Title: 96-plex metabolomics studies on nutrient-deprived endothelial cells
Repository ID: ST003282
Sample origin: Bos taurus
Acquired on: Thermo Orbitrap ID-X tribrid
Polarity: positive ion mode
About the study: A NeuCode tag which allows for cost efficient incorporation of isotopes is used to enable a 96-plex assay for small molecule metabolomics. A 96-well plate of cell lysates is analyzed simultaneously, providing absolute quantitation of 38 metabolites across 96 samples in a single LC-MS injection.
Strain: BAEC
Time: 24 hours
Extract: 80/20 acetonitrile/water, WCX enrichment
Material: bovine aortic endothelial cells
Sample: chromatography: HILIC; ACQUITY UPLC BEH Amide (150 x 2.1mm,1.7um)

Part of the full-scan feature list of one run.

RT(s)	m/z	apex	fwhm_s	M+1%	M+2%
151	316.321	1.3e6	6	21	13
162	312.363	6.7e6	7	23	3
168	284.332	1.5e6	7	21	2
192	312.363	1.2e6	8	23	-
198	309.327	3.0e6	8	24	3
203	283.332	1.2e6	8	27	-
206	317.238	2.1e6	6	-	-
206	319.251	1.5e6	8	-	-
208	318.244	4.6e6	6	13	-
208	319.246	1.2e6	8	-	-
213	256.177	6.2e6	8	12	-
221	249.290	1.3e6	20	18	4
224	319.269	1.9e6	17	-	-
230	259.350	2.3e6	11	-	-
230	259.359	1.9e6	8	-	-
251	289.252	1.2e6	13	-	-
253	255.694	1.4e6	23	-	-
259	255.696	1.4e6	25	33	-
263	230.167	4.2e6	14	21	-
263	231.676	1.6e6	11	-	-
263	228.657	1.4e6	14	-	-
265	256.331	2.7e6	6	-	-
270	249.287	1.4e6	8	-	-
271	256.331	8.2e6	6	-	-
276	258.346	1.8e6	11	-	-
278	254.340	3.0e6	11	-	-
278	249.299	1.4e6	9	-	-
332	246.088	1.3e6	6	-	-
334	243.288	1.3e6	20	-	-
348	242.161	1.3e6	4	-	-
355	242.161	5.6e6	7	10	-
357	243.283	1.9e6	4	-	-
358	242.161	5.7e6	5	-	-
359	243.283	4.6e6	4	-	-
362	242.284	7.9e6	39	-	-
363	243.283	6.3e6	4	14	1
364	242.277	6.2e6	7	1	14
376	242.284	7.9e6	8	-	-
383	242.285	9.4e6	24	-	-
385	245.310	1.9e6	8	-	-
386	243.288	1.7e6	14	5	9
392	245.217	3.9e6	7	-	-
394	243.288	1.5e6	8	-	-
397	244.211	4.8e6	17	6	-
397	245.218	4.2e6	9	-	-
400	243.274	2.5e6	6	7	8
400	245.235	1.5e6	14	-	-
405	212.116	1.8e7	8	-	-
406	213.126	1.4e7	8	-	-
406	212.122	1.4e6	6	-	-
407	243.274	1.2e6	5	-	-
411	212.116	2.1e7	8	-	-
414	214.123	8.4e6	22	-	-
417	217.151	8.1e6	17	-	-
417	212.122	1.6e6	16	-	-
419	212.116	2.3e7	11	9	-
419	211.119	1.7e7	23	-	-
419	213.126	1.5e7	14	-	-
419	215.144	1.2e7	17	-	-
419	216.141	1.2e7	22	9	-
424	242.285	1.2e6	4	-	-
427	208.133	6.2e6	4	-	-
428	216.141	5.0e6	5	-	-
428	209.137	1.6e6	4	-	-
429	214.123	4.1e6	6	-	-
429	217.151	3.5e6	4	-	-
431	242.285	3.8e6	5	22	5
431	212.116	1.4e7	10	-	-
431	211.119	9.2e6	5	9	-
431	213.126	8.0e6	10	-	-
431	216.141	7.3e6	6	-	-
431	217.151	5.1e6	5	-	-
434	215.144	7.4e6	10	-	-
434	215.260	1.5e6	6	24	-
435	211.241	3.7e6	5	-	-
435	208.219	2.4e6	9	-	-
435	215.261	2.3e6	9	16	-
435	211.238	2.1e6	9	-	-
435	210.232	1.6e6	10	-	-
436	240.243	1.2e6	4	-	-
436	213.250	5.9e6	11	-	-
436	213.248	4.3e6	11	-	-
436	214.251	4.2e6	10	-	-
436	214.256	3.6e6	11	-	-
436	212.244	3.0e6	10	-	-
436	214.254	2.4e6	10	-	-
436	213.253	2.2e6	10	-	-
436	208.222	2.0e6	9	22	14
436	209.225	1.4e6	9	17	-
438	215.144	5.5e6	16	-	-
438	215.263	2.4e6	8	5	-
439	243.213	2.7e6	8	-	-
439	240.243	2.4e6	6	11	-
439	242.192	2.2e6	3	11	-
439	238.231	1.3e6	6	-	-
439	246.235	9.5e6	8	-	-
439	243.207	9.2e6	6	3	-
439	244.210	5.0e6	6	-	-
439	244.228	4.6e6	8	-	-
439	244.226	4.6e6	8	-	-
